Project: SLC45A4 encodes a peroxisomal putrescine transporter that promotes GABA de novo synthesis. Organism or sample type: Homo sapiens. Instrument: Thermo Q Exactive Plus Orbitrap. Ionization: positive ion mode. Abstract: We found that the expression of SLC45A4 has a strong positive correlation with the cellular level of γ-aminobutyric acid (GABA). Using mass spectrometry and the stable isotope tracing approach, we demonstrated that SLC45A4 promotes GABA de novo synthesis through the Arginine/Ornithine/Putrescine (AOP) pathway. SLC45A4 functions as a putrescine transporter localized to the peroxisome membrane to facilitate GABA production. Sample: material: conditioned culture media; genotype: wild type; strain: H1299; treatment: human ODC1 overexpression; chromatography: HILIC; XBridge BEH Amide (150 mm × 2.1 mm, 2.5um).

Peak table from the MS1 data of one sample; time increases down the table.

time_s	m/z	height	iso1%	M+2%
134	474.793	6.2e4	-	-
135	496.305	1.3e5	66	-
135	474.292	9.3e4	-	-
135	738.950	5.2e4	-	-
135	120.056	4.5e4	-	-
135	562.344	2.5e5	63	-
135	650.396	2.5e5	59	-
135	540.331	2.4e5	60	-
135	672.911	1.4e5	-	-
135	694.422	1.3e5	88	-
135	610.931	1.0e5	-	-
135	616.918	5.9e4	-	-
135	581.916	5.3e4	-	-
136	628.383	2.8e5	56	-
136	584.357	2.6e5	64	-
136	518.318	2.0e5	65	-
136	430.266	4.6e4	-	-
136	716.435	1.0e5	81	-
136	738.449	7.3e4	-	-
136	124.024	5.2e4	-	-
136	293.196	4.9e4	-	-
136	504.338	4.8e4	-	-
137	672.409	1.9e5	-	-
137	200.034	1.3e5	-	-
138	167.093	1.7e5	-	-
138	173.129	4.8e4	-	-
139	312.166	5.4e4	-	-
139	452.278	5.3e4	-	-
139	301.213	5.3e4	-	-
139	264.144	5.0e4	-	-
139	533.887	1.1e5	-	-
139	930.710	6.6e4	-	-
139	302.197	4.8e4	-	-
140	183.062	6.8e4	-	-
140	523.863	4.6e4	-	-
140	828.677	7.8e4	-	-
140	199.999	7.4e4	-	-
140	575.914	6.1e4	-	-
140	430.266	5.7e4	-	-
140	134.060	6.6e4	-	-
140	239.089	6.5e4	-	-
140	583.896	5.8e4	-	-
140	799.766	4.9e4	-	-
142	146.019	5.7e4	-	-
143	101.060	5.5e4	-	-
143	402.211	5.2e4	-	-
143	583.897	5.7e4	-	-
143	400.254	4.7e4	-	-
143	150.179	4.6e4	-	-
144	192.123	5.3e4	-	-
145	100.087	5.8e4	-	-
145	284.126	5.0e4	-	-
146	129.139	5.0e4	-	-
146	651.399	4.6e4	-	-
147	345.931	5.4e4	-	-
148	828.678	8.4e4	-	-
148	611.943	6.2e4	-	-
148	575.914	5.7e4	-	-
148	504.338	4.5e4	-	-
148	930.709	6.0e4	-	-
148	551.917	4.8e4	-	-
149	518.819	6.0e4	-	-
149	169.127	4.5e4	-	-
150	248.170	6.8e4	-	-
150	256.264	4.5e4	-	-
150	238.165	5.4e4	-	-
150	183.102	4.9e4	-	-
150	270.279	4.9e4	-	-
151	168.066	2.4e5	-	-
151	279.074	5.3e4	-	-
152	593.905	4.9e4	-	-
152	150.055	6.8e4	-	-
152	616.918	4.5e4	-	-
153	101.108	5.9e4	-	-
154	213.160	4.8e4	-	-
154	202.144	5.1e4	-	-
154	150.179	4.5e4	-	-
155	270.074	5.3e4	-	-
155	120.056	4.6e4	-	-
156	173.129	4.9e4	-	-
156	540.891	2.4e5	16	-
156	574.913	2.2e5	-	-
156	199.039	1.2e5	-	-
156	611.946	5.7e4	-	-
159	611.946	6.0e4	-	-
159	393.298	4.6e4	-	-
160	242.023	1.2e5	-	-
160	289.293	5.1e4	-	-
160	302.197	4.7e4	-	-
160	295.159	4.6e4	-	-
160	176.997	2.3e5	-	-
160	616.918	5.8e4	-	-
160	399.178	5.1e4	-	-
160	541.893	4.9e4	-	-
160	345.931	4.8e4	-	-
161	335.182	7.2e4	-	-
161	267.172	4.9e4	-	-
161	369.224	4.7e4	-	-
161	284.331	4.5e4	-	-
161	324.275	4.8e4	-	-
162	258.030	5.6e4	-	-
163	133.983	1.0e5	-	-
163	204.102	4.8e4	-	-
163	192.123	5.3e4	-	-
163	504.338	4.5e4	-	-
164	184.046	6.7e4	-	-
164	930.709	6.2e4	-	-
164	799.766	5.6e4	-	-
164	611.945	5.6e4	-	-
164	551.917	5.1e4	-	-
164	368.425	4.6e4	-	-
164	74.061	4.5e4	-	-
164	616.942	9.5e4	-	-
165	523.863	5.8e4	-	-
165	656.949	4.8e4	-	-
165	577.913	1.8e5	-	-
165	589.962	1.3e5	-	-
165	291.253	4.5e4	-	-
167	276.003	6.1e4	-	-
168	159.028	9.8e4	-	-
168	258.030	4.8e4	-	-
168	239.978	1.5e5	-	-
170	556.886	1.2e5	-	-
170	583.896	7.1e4	-	-
170	611.945	6.2e4	-	-
170	342.239	5.2e4	-	-
170	241.148	5.0e4	-	-
170	528.181	5.7e4	-	-
170	672.409	4.8e4	-	-
170	114.067	2.5e5	-	-
171	243.003	4.7e4	-	-
172	73.029	4.6e4	-	-
172	496.305	4.6e4	-	-
172	591.938	2.3e5	34	81
172	610.931	9.6e4	-	-
172	599.915	9.1e4	-	-
172	600.923	8.7e4	-	-
172	930.709	5.3e4	-	-
172	523.863	4.9e4	-	-
172	631.965	4.9e4	-	-
173	478.860	2.4e5	-	-
173	573.912	1.9e5	-	-
173	512.896	1.6e5	-	-
173	586.964	1.5e5	-	-
173	577.872	1.5e5	-	-
173	495.869	1.5e5	-	-
173	613.943	1.2e5	-	-
173	657.945	1.1e5	-	-
173	596.915	8.6e4	-	-
173	616.918	6.5e4	-	-
173	402.234	6.1e4	-	-
173	545.207	4.9e4	-	-
173	541.893	4.5e4	-	-
173	668.823	1.4e5	-	-
173	229.987	5.4e4	-	-
173	115.076	4.5e4	-	-
174	203.934	4.7e4	-	-
174	567.942	2.0e5	-	-
174	564.890	8.1e4	-	-
174	107.071	4.6e4	-	-
175	539.883	2.5e5	-	-
175	580.910	2.2e5	25	-
175	620.885	1.4e5	-	-
175	617.887	1.1e5	-	-
175	685.849	8.7e4	-	-
175	650.396	5.6e4	-	-
175	476.866	4.7e4	-	-
175	799.766	5.1e4	-	-
175	295.159	4.8e4	-	-
175	162.907	1.0e5	-	-
176	227.992	1.2e5	-	-
176	385.279	4.7e4	-	-
176	216.028	1.2e5	-	-
176	280.954	7.2e4	-	-
176	218.023	6.4e4	-	-
176	253.045	5.2e4	-	-
177	181.015	1.8e5	-	-
178	232.023	6.6e4	-	-
179	243.083	5.6e4	-	-
179	523.863	4.7e4	-	-
179	195.149	4.7e4	-	-
180	183.010	6.6e4	-	-
180	930.709	6.0e4	-	-
180	267.172	4.5e4	-	-
182	611.945	6.2e4	-	-
182	223.059	4.9e4	-	-
182	575.914	6.0e4	-	-
182	124.024	4.9e4	-	-
183	616.918	7.0e4	-	-
183	400.254	4.7e4	-	-
183	210.041	4.7e4	-	-
183	293.196	5.3e4	-	-
183	592.940	5.3e4	-	-
184	799.765	4.8e4	-	-
184	299.110	1.3e5	-	-
185	82.946	6.3e4	-	-
185	120.056	4.5e4	-	-
185	183.102	5.7e4	-	-
185	338.108	5.0e4	-	-
186	80.949	1.7e5	-	-
186	201.073	9.9e4	-	-
186	214.943	7.9e4	-	-
186	242.100	4.9e4	-	-
186	197.961	4.8e4	-	-
186	210.134	2.7e5	-	-
186	216.940	5.0e4	-	-
186	153.091	5.3e4	-	-
186	187.058	4.7e4	-	-
186	116.107	4.7e4	-	-
187	129.077	1.5e5	-	-
187	297.218	1.2e5	-	-
187	234.170	5.6e4	-	-
187	73.029	4.6e4	-	-
187	219.976	4.6e4	-	-
187	716.025	8.6e4	-	-
187	115.062	5.9e4	-	-
187	211.985	6.2e4	-	-
187	722.017	5.8e4	-	-
187	243.064	5.6e4	-	-
187	228.196	5.2e4	-	-
187	141.066	4.7e4	-	-
188	174.957	1.5e5	-	-
188	194.010	5.3e4	-	-
188	575.914	5.9e4	-	-
188	616.942	5.3e4	-	-
188	403.101	5.1e4	-	-
188	233.100	5.1e4	-	-
188	196.007	4.7e4	-	-
188	611.945	5.7e4	-	-
188	513.835	5.2e4	-	-
188	158.981	4.6e4	-	-
189	198.011	1.9e5	-	-
189	156.984	1.4e5	-	-
189	685.849	5.7e4	-	-
189	592.940	5.4e4	-	-
189	217.980	1.3e5	-	-
189	198.062	6.1e4	-	-
189	222.113	5.3e4	-	-
189	344.207	4.9e4	-	-
189	114.067	4.8e4	-	-
189	168.961	5.5e4	-	-
190	305.158	6.3e4	-	-
192	712.068	1.1e5	-	-
193	444.057	8.4e4	-	-
193	556.886	5.0e4	-	-
193	497.060	5.0e4	-	-
193	150.113	1.4e5	-	-
193	448.051	7.0e4	-	-
193	610.931	4.6e4	-	-
194	499.058	6.2e4	-	-
194	223.046	6.2e4	-	-
195	719.059	2.0e5	-	-
195	340.048	1.1e5	-	-
195	553.059	7.1e4	-	-
195	552.061	7.9e4	-	-
196	391.054	5.5e4	-	-
196	252.171	4.5e4	-	-
197	338.050	1.4e5	-	-
197	342.045	5.0e4	-	-
197	707.076	1.0e5	-	-
197	228.098	5.6e4	-	-
197	554.058	7.0e4	-	-
197	336.053	6.9e4	-	-
197	393.051	4.6e4	-	-
198	721.055	6.2e4	-	-
198	551.062	5.4e4	-	-
198	253.128	5.2e4	-	-
198	710.071	5.2e4	-	-
199	446.054	9.8e4	-	-
199	610.932	5.4e4	-	-
199	556.886	5.1e4	-	-
200	215.984	2.3e5	-	-
201	222.062	5.6e4	-	-
202	178.073	4.8e4	-	-
202	141.041	2.0e5	-	-
202	138.030	1.9e5	-	-
202	210.080	1.9e5	-	-
202	251.041	5.1e4	-	-
202	184.036	4.8e4	-	-
202	144.041	2.8e5	-	-
202	249.073	1.6e5	-	-
202	232.047	9.1e4	-	-
203	158.067	5.5e4	-	-
203	118.062	4.8e4	-	-
203	250.058	1.2e5	-	-
203	718.023	1.2e5	-	-
204	116.046	1.3e5	-	-
204	209.987	8.5e4	-	-
204	158.056	8.5e4	-	-
204	113.035	7.3e4	-	-
204	185.129	4.7e4	-	-
204	326.196	4.6e4	-	-
204	229.957	4.6e4	-	-
204	282.155	6.3e4	-	-
204	323.197	4.9e4	-	-
204	616.943	5.6e4	-	-
204	264.144	5.5e4	-	-
204	556.886	5.1e4	-	-
204	575.915	4.8e4	-	-
204	722.017	4.6e4	-	-
205	720.020	8.9e4	-	-
205	596.915	7.6e4	-	-
205	176.953	5.0e4	-	-
205	276.196	4.7e4	-	-
205	113.046	1.3e5	-	-
205	256.264	6.7e4	-	-
205	344.207	5.8e4	-	-
205	183.052	1.3e5	-	-
205	139.062	1.1e5	-	-
205	140.046	8.8e4	-	-
205	685.849	5.6e4	-	-
205	324.202	5.4e4	-	-
205	714.029	5.4e4	-	-
205	155.118	5.3e4	-	-
205	95.025	4.6e4	-	-
206	221.078	1.6e5	-	-
206	130.061	5.3e4	-	-
206	84.056	4.6e4	-	-
206	137.046	2.7e5	-	-
206	274.201	1.3e5	-	-
206	143.057	8.5e4	-	-
206	328.212	5.9e4	-	-
206	179.057	5.0e4	-	-
206	203.068	2.7e5	-	-
206	152.057	8.1e4	-	-
206	241.095	6.8e4	-	-
206	284.295	5.9e4	-	-
206	188.128	5.9e4	-	-
206	227.960	5.8e4	-	-
206	172.097	5.3e4	-	-
206	156.102	4.9e4	-	-
206	111.067	4.7e4	-	-
207	228.196	5.2e4	-	-
207	219.110	4.8e4	-	-
207	199.073	4.8e4	-	-
207	189.074	7.3e4	-	-
207	82.946	6.7e4	-	-
207	243.064	6.5e4	-	-
207	152.071	5.6e4	-	-
207	235.118	5.3e4	-	-
207	322.213	4.7e4	-	-
207	141.066	4.7e4	-	-
208	214.943	7.3e4	-	-
208	366.140	6.1e4	-	-
208	187.058	5.2e4	-	-
208	158.118	4.8e4	-	-
209	231.084	1.4e5	-	-
209	121.040	5.0e4	-	-
209	216.940	5.0e4	-	-
209	198.186	4.6e4	-	-
209	201.074	1.2e5	-	-
209	338.108	5.9e4	-	-
209	179.118	4.5e4	-	-
210	232.023	6.3e4	-	-
210	96.056	5.2e4	-	-
211	324.275	4.7e4	-	-
211	496.305	5.3e4	-	-
211	403.101	5.1e4	-	-
212	828.677	5.7e4	-	-
212	575.915	4.6e4	-	-
212	581.916	4.5e4	-	-
212	275.110	7.8e4	-	-
214	169.127	4.7e4	-	-
215	610.930	7.3e4	-	-
215	107.071	4.7e4	-	-
215	558.918	5.4e4	-	-
215	592.940	5.0e4	-	-
215	230.248	4.5e4	-	-
215	192.139	5.5e4	-	-
215	302.197	5.1e4	-	-
215	504.338	5.0e4	-	-
215	650.898	4.7e4	-	-
216	551.918	5.3e4	-	-
216	304.285	4.9e4	-	-
216	291.253	4.9e4	-	-
216	192.123	4.6e4	-	-
217	628.885	4.5e4	-	-
217	828.677	6.8e4	-	-
217	309.218	5.9e4	-	-
217	575.915	5.0e4	-	-
217	168.139	5.3e4	-	-
217	548.365	4.7e4	-	-
218	529.922	5.1e4	-	-
218	183.102	5.0e4	-	-
218	116.107	4.7e4	-	-
218	146.081	4.7e4	-	-
219	581.916	8.1e4	-	-
219	385.278	4.5e4	-	-
219	593.938	2.1e5	24	-
219	345.931	6.1e4	-	-
219	631.965	5.7e4	-	-
219	253.045	5.0e4	-	-
219	119.086	4.7e4	-	-
219	553.896	5.4e4	-	-
220	523.863	5.6e4	-	-
220	668.823	1.5e5	-	-
220	118.066	8.4e4	-	-
220	130.098	7.0e4	-	-
220	138.055	6.7e4	-	-
220	930.709	5.4e4	-	-
